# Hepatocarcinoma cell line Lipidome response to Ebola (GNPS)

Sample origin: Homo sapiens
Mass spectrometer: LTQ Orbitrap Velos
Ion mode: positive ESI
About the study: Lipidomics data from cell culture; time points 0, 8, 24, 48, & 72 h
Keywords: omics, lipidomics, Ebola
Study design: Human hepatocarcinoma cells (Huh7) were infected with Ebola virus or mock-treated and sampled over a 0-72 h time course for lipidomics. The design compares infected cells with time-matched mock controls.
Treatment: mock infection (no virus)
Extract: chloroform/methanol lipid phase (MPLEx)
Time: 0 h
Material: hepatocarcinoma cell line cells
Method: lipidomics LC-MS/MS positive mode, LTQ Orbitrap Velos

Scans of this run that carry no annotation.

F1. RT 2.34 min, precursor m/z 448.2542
strong (>30%): 169.0919 318.1793 413.2534 430.3670 431.2765
medium (5-30%): 99.1231 113.0393 115.1010 123.1275 429.3939

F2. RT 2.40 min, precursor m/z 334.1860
strong (>30%): 316.2081 317.2248
medium (5-30%): 99.1212 109.0655 111.1407 123.1591 157.1191 167.1699 169.1866 187.0602

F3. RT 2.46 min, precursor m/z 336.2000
strong (>30%): 318.2372
medium (5-30%): 115.1470 123.1665 218.2058 222.2289 278.3144 290.2581 300.3317 301.2501 319.2408

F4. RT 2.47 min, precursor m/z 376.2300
strong (>30%): 99.0380 157.0387 341.2717 359.2707
medium (5-30%): 97.0536 111.1385 113.0890 123.0574 169.0574 357.3102

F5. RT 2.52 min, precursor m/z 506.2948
strong (>30%): 157.0127 376.2785 471.2814 487.3620 488.4182 489.2879
medium (5-30%): 113.0990 115.0252 123.0889 455.2711

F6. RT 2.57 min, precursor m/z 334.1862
strong (>30%): 113.0984 169.1373 316.1986 317.1909
medium (5-30%): 101.1217 123.1511 149.1004 157.0155 171.0667 299.2103

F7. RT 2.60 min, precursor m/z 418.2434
strong (>30%): 401.2695 402.3317
medium (5-30%): 289.1719 319.1658 331.2253 359.1914 361.2267 373.3324 383.3575 400.3030

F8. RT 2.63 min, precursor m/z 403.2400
strong (>30%): 385.3127 386.2377
medium (5-30%): 271.1508 315.2743 321.2219 329.2364 343.1889 345.2192 357.2262 384.4477

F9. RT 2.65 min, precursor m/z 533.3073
strong (>30%): 403.2272 451.1097 473.3562 498.1757 515.4157 516.4371 524.9852
medium (5-30%): 445.3862 489.4324 521.9024

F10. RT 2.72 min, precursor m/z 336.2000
strong (>30%): 222.0608 278.2390 318.0891 319.2011
medium (5-30%): 115.1117 137.1346 274.2464 276.2417 292.2242 294.2249

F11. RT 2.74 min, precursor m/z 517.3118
strong (>30%): 255.1356 311.2408 327.1001 385.2598 387.3077 435.2139 457.2896 459.2673 499.3831 500.3282

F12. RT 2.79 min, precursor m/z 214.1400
strong (>30%): 197.2346
medium (5-30%): 59.0266 123.1035 154.1611 157.2022 171.1869 172.0436 177.2233 178.1625
weak (<5%): 181.0454

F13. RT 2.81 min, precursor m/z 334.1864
strong (>30%): 316.1910 317.1369
medium (5-30%): 101.1210 109.1210 115.1013 157.1282 169.1442 171.1890 288.1212 298.9203

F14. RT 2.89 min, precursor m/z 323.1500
strong (>30%): 263.1727 305.2360
medium (5-30%): 123.0642 193.1240 209.0575 223.1848 235.2658 265.1800 277.2595 287.2680

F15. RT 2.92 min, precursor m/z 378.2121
strong (>30%): 97.1248 99.0585 111.1143 113.0797 123.1120 157.1468 248.2507 360.3908 361.2707
medium (5-30%): 141.1198

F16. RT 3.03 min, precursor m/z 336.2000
strong (>30%): 318.2279 319.1588
medium (5-30%): 115.1360 123.1504 276.2100 278.2031 294.2219 300.2841 301.1490 308.2170

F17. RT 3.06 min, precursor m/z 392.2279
strong (>30%): 357.2368 374.2597 375.2435
medium (5-30%): 113.0489 115.0958 123.0634 157.0623 329.2391 337.0062 373.3463

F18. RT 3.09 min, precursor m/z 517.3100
strong (>30%): 387.2882 499.3717 500.3091
medium (5-30%): 255.1588 313.2173 385.2948 443.1899 457.3690 473.4461 482.4196

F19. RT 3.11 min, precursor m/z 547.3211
strong (>30%): 417.3381 529.2064 530.3005
medium (5-30%): 311.2722 449.1713 471.3690 487.2295 489.3428 512.3666 538.7250

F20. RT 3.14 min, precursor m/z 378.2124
strong (>30%): 97.0723 99.0299 111.1363 113.1093 115.1315 123.1378 157.1155 248.2383 360.4365 361.2397

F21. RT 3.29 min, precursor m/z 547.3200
strong (>30%): 417.3784 529.2466 530.3076
medium (5-30%): 311.2748 343.2159 427.2801 459.4008 471.4612 487.5085 512.4028

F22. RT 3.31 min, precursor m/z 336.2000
strong (>30%): 318.2608 319.1468
medium (5-30%): 101.1255 115.0784 206.2221 222.1663 276.2780 278.2586 300.3755 301.0917

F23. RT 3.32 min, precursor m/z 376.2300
strong (>30%): 99.0460 157.0468 341.1659 358.2714 359.1776
medium (5-30%): 97.0536 113.0376 123.0775 169.1155 299.1848

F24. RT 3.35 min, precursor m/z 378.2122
strong (>30%): 97.1355 99.0541 101.1110 112.9847 115.0927 248.1472 343.1907 360.2374 361.2317
medium (5-30%): 155.1003

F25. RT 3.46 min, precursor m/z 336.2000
strong (>30%): 318.2903 319.1688
medium (5-30%): 115.1243 123.1237 222.2403 276.2736 278.0741 290.2672 300.1862 301.2249

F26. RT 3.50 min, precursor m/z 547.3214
strong (>30%): 417.2789 529.4385 530.2930
medium (5-30%): 487.3763 489.3521 503.2473 511.6187 512.3136 515.3572 528.6870

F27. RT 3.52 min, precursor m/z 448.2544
strong (>30%): 169.0767 318.1938 413.2268 430.3407 431.1994
medium (5-30%): 99.0838 115.0910 123.1006 141.0781 371.2788

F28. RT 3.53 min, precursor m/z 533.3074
strong (>30%): 403.2686 473.3344 515.2956 516.3495
medium (5-30%): 123.0950 445.3879 475.4071 487.3795 498.3734 524.8451

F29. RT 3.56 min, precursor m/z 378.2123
strong (>30%): 111.0845 123.1131 157.1421 248.0886 360.3246 361.2519
medium (5-30%): 95.1329 101.1271 141.0177 318.0661

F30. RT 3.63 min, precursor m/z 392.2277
strong (>30%): 99.0942 374.3065 375.1963
medium (5-30%): 97.1041 113.1184 123.1301 157.0598 169.1386 357.2025 373.2657

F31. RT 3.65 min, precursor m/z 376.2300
strong (>30%): 99.0672 157.0540 341.1128 359.1930
medium (5-30%): 97.0734 101.1030 112.9238 123.1322 169.1764 358.2996

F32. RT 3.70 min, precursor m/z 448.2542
strong (>30%): 169.0428 318.1895 430.3320 431.2132
medium (5-30%): 97.0315 99.1354 113.0201 157.1025 413.3259 429.3856

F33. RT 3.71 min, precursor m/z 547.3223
strong (>30%): 417.2444 512.3810 528.8000 529.4445 530.3961
medium (5-30%): 311.2694 448.8892 487.3593 503.4071 511.1457

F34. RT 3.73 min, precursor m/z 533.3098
strong (>30%): 403.3738 473.3084 515.4308 516.3575 524.9499
medium (5-30%): 435.1061 475.1320 497.3681 498.2716 514.6559

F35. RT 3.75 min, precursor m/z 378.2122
strong (>30%): 99.0872 111.0545 113.1455 115.1547 157.0948 248.1394 360.2654 361.2525
medium (5-30%): 101.1409 141.1669

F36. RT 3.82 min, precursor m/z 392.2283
strong (>30%): 357.2448 374.2557 375.1642
medium (5-30%): 97.1312 99.1056 113.1548 123.1271 157.1624 356.3693 373.2791

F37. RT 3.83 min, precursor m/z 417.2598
strong (>30%): 383.1629 401.2450
medium (5-30%): 98.9935 111.0392 113.1014 123.1618 157.0312 288.1591 341.2350 400.3821

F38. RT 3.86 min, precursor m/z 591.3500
strong (>30%): 461.4041 531.4165 573.4763 574.4179
medium (5-30%): 493.1490 503.3446 533.4293 555.4504 556.3958 572.7333

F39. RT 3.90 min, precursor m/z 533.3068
strong (>30%): 403.3287 473.3613 515.4025 516.2886 524.9242
medium (5-30%): 343.2509 445.3775 475.3284 498.2803 514.6831

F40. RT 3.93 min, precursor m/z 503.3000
strong (>30%): 485.3499 486.3040
medium (5-30%): 264.2888 371.2445 443.1415 445.3878 459.4411 467.4869 468.3734 484.4511

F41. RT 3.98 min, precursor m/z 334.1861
strong (>30%): 97.1008 101.1224 169.1213 299.2320 316.1785 317.1248
medium (5-30%): 113.0500 115.0586 157.1513 171.1435

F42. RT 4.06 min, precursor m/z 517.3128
strong (>30%): 387.1653 499.2259 500.2668
medium (5-30%): 311.1788 327.2663 429.2784 443.2624 457.2618 459.2830 482.2582

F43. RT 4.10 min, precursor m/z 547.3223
strong (>30%): 417.2390 487.2124 529.2294 530.3748
medium (5-30%): 449.0738 489.4144 503.1420 511.4822 512.3186 515.2870

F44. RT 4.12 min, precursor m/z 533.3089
strong (>30%): 403.3879 515.2834 516.3329 524.9008
medium (5-30%): 435.1429 445.3725 473.3665 475.2212 497.4030 498.4141

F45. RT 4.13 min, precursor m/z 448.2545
strong (>30%): 169.0519 318.1745 413.0941 431.2323
medium (5-30%): 97.0808 99.0507 115.0854 123.0569 429.3846 430.3555

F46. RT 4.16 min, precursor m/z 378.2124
strong (>30%): 97.0831 99.0918 111.1082 113.1189 115.1369 141.1625 157.0475 343.2228 360.2882 361.1662

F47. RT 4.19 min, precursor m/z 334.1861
strong (>30%): 97.1364 101.0829 316.2505 317.2556
medium (5-30%): 99.1161 113.0307 115.1203 149.1015 169.1328 171.1693

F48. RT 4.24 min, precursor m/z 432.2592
strong (>30%): 415.2450
medium (5-30%): 99.1127 113.0149 123.0907 302.1917 355.2315 381.2831 397.2119 413.3749
weak (<5%): 169.0957

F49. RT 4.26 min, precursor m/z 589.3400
strong (>30%): 459.3267 501.4181 529.2830 531.2960 554.3788 571.4062 572.4208
medium (5-30%): 383.2623 399.2531 403.2686

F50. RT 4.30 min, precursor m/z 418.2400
strong (>30%): 383.1036 400.4672 401.2088
medium (5-30%): 99.0784 113.0912 123.1651 139.0283 157.1631 341.2629 399.3835

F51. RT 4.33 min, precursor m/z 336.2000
strong (>30%): 318.1698 319.1366
medium (5-30%): 107.1165 115.0933 123.1574 222.1123 276.1079 278.2975 290.2559 300.1305

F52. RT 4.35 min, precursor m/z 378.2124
strong (>30%): 99.1206 113.1105 115.0359 141.0572 157.0927 248.1450 360.3500 361.3487
medium (5-30%): 111.1516 343.2638

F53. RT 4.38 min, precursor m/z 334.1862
strong (>30%): 169.0852 171.1876 316.1486 317.2113
medium (5-30%): 97.1082 101.0925 113.0718 115.0077 123.0830 157.0555

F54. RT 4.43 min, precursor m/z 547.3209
strong (>30%): 417.2698 512.3403 515.3173 528.6160 529.4491 530.4095
medium (5-30%): 341.0852 487.3810 489.3841 511.3325

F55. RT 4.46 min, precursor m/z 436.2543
strong (>30%): 99.0119 113.0955 157.1974 417.3641 418.3217 419.1993
medium (5-30%): 123.0798 373.3663 376.1911 401.2476

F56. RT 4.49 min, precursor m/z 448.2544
strong (>30%): 392.1386 431.2126
medium (5-30%): 99.1376 113.0235 115.0731 169.1238 318.2192 391.0625 413.2198 430.3640

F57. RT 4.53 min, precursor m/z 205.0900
strong (>30%): 149.1122 163.1565 177.1953 187.1939
medium (5-30%): 85.1117 109.1063 133.1059 135.0596 145.0855 162.0970

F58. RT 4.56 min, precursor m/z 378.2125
strong (>30%): 97.1163 99.0751 123.1414 141.0844 157.1087 248.2000 360.2733 361.3347
medium (5-30%): 111.1214 359.3173

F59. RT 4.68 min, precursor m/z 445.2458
strong (>30%): 427.3355 428.2648
medium (5-30%): 313.0971 357.3195 387.1367 399.3570 409.2652 410.2986 429.0149 436.8558

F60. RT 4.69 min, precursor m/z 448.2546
strong (>30%): 169.1846 318.2818 430.4962 431.2731
medium (5-30%): 99.0693 115.0858 123.1527 141.0856 413.3295 429.4142
